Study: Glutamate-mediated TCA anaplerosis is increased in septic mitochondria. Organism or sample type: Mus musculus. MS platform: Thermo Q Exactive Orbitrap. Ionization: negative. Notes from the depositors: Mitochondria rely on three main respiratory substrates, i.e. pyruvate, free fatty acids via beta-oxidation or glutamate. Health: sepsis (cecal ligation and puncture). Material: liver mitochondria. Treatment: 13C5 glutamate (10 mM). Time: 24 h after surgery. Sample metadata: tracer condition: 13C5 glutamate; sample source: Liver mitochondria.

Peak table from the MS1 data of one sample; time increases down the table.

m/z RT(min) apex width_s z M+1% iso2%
103.040 7.56 3.2e6 44 - - -
255.061 7.57 4.9e5 17 1 10 -
233.079 7.58 4.1e5 17 1 9 -
215.068 7.59 2.9e5 16 - - -
202.988 7.60 3.2e5 110 - - -
171.028 7.63 4.2e5 107 - - -
291.008 7.63 2.2e5 85 - - -
299.007 7.64 6.5e5 11 - - -
209.005 7.64 2.2e5 105 - - -
187.010 7.67 1.9e5 45 - - -
103.040 7.70 3.4e6 5 - - -
127.002 7.70 1.7e6 121 - - -
119.035 7.70 4.7e5 7 - - -
113.025 7.70 2.5e5 125 - - -
183.028 7.70 2.5e5 90 - - -
217.004 7.71 4.9e6 77 - - -
201.026 7.71 3.4e6 74 - - -
241.107 7.71 2.2e5 80 - - -
119.035 7.81 5.2e5 33 - - -
288.157 7.85 2.2e5 11 - - -
134.048 7.86 3.7e6 36 - - -
195.052 7.87 5.2e5 50 - - -
317.113 7.89 1.6e6 10 1 14 -
399.116 7.89 3.1e5 12 1 21 -
287.995 7.89 2.3e5 107 - - -
134.048 7.90 3.8e6 2 - - -
414.237 7.90 2.2e5 8 1 26 -
303.097 7.97 1.3e6 11 1 14 -
385.101 7.97 2.0e5 11 - - -
299.139 7.98 2.7e5 6 - - -
317.126 7.98 2.0e5 8 - - -
333.108 7.99 6.4e5 10 1 16 -
451.269 7.99 5.3e5 10 1 22 -
374.135 8.00 2.5e5 8 - - -
292.131 8.02 2.9e6 8 1 15 -
346.163 8.02 2.2e5 8 - - -
314.210 8.03 4.6e5 21 1 18 -
325.018 8.03 2.1e5 79 - - -
202.029 8.03 2.0e5 91 - - -
528.187 8.07 2.1e6 7 1 23 4
135.051 8.07 1.7e6 3 - - -
277.120 8.07 2.1e5 26 - - -
320.163 8.08 7.0e5 11 1 16 -
202.027 8.08 4.3e5 95 - - -
134.050 8.08 1.9e5 5 - - -
332.184 8.09 2.5e5 8 - - -
504.248 8.09 2.2e5 7 1 26 -
302.067 8.10 2.8e6 6 1 10 33
342.106 8.10 3.6e5 6 - - -
356.122 8.10 2.3e5 5 - - -
408.115 8.10 1.9e5 5 - - -
217.004 8.11 4.6e6 31 1 7 2
201.026 8.11 3.1e6 3 - - -
370.138 8.11 1.2e6 6 1 15 9
312.096 8.11 7.2e5 5 1 14 -
135.045 8.11 6.0e5 5 - - -
107.037 8.11 5.4e5 5 - - -
327.109 8.11 2.1e5 5 - - -
133.052 8.12 1.1e6 3 - - -
536.286 8.13 4.6e5 7 1 29 -
381.010 8.13 3.0e5 82 - - -
283.029 8.14 6.0e5 94 - - -
378.216 8.14 3.9e5 7 1 18 -
103.040 8.16 4.6e6 28 - - -
147.020 8.16 5.5e5 451 - - -
387.027 8.16 4.1e5 75 - - -
156.991 8.16 2.9e5 113 - - -
365.095 8.22 3.7e5 5 - - -
321.131 8.23 3.3e6 5 1 12 -
343.113 8.23 1.1e6 5 1 14 -
187.109 8.23 1.1e6 9 1 9 -
335.085 8.23 4.6e5 8 1 17 -
253.081 8.23 4.4e5 7 - - -
181.010 8.23 3.6e5 147 - - -
248.097 8.23 2.3e5 6 - - -
201.026 8.24 3.2e6 24 - - -
313.103 8.24 8.7e5 8 1 12 -
365.158 8.24 3.6e5 5 - - -
316.189 8.24 2.6e5 8 - - -
247.113 8.26 2.0e6 8 1 11 5
142.021 8.28 8.4e5 107 - - -
155.002 8.28 3.2e5 116 - - -
329.116 8.28 2.1e5 8 - - -
347.123 8.30 1.2e6 7 1 14 -
290.116 8.30 9.8e5 7 1 15 -
203.024 8.30 4.6e5 95 1 22 -
429.127 8.30 2.3e5 8 1 19 -
232.976 8.30 2.0e5 127 - - -
221.094 8.31 2.3e6 7 1 12 -
291.990 8.31 4.2e5 88 - - -
365.074 8.32 1.6e6 5 1 12 -
447.078 8.32 2.2e5 5 - - -
105.020 8.32 1.6e6 24 - - -
406.098 8.32 1.1e6 7 1 14 4
118.030 8.32 4.4e5 442 - - -
99.009 8.32 4.0e5 135 - - -
116.036 8.32 3.4e5 40 - - -
373.174 8.32 2.8e5 5 - - -
193.036 8.32 2.1e5 25 - - -
284.162 8.33 2.5e5 11 - - -
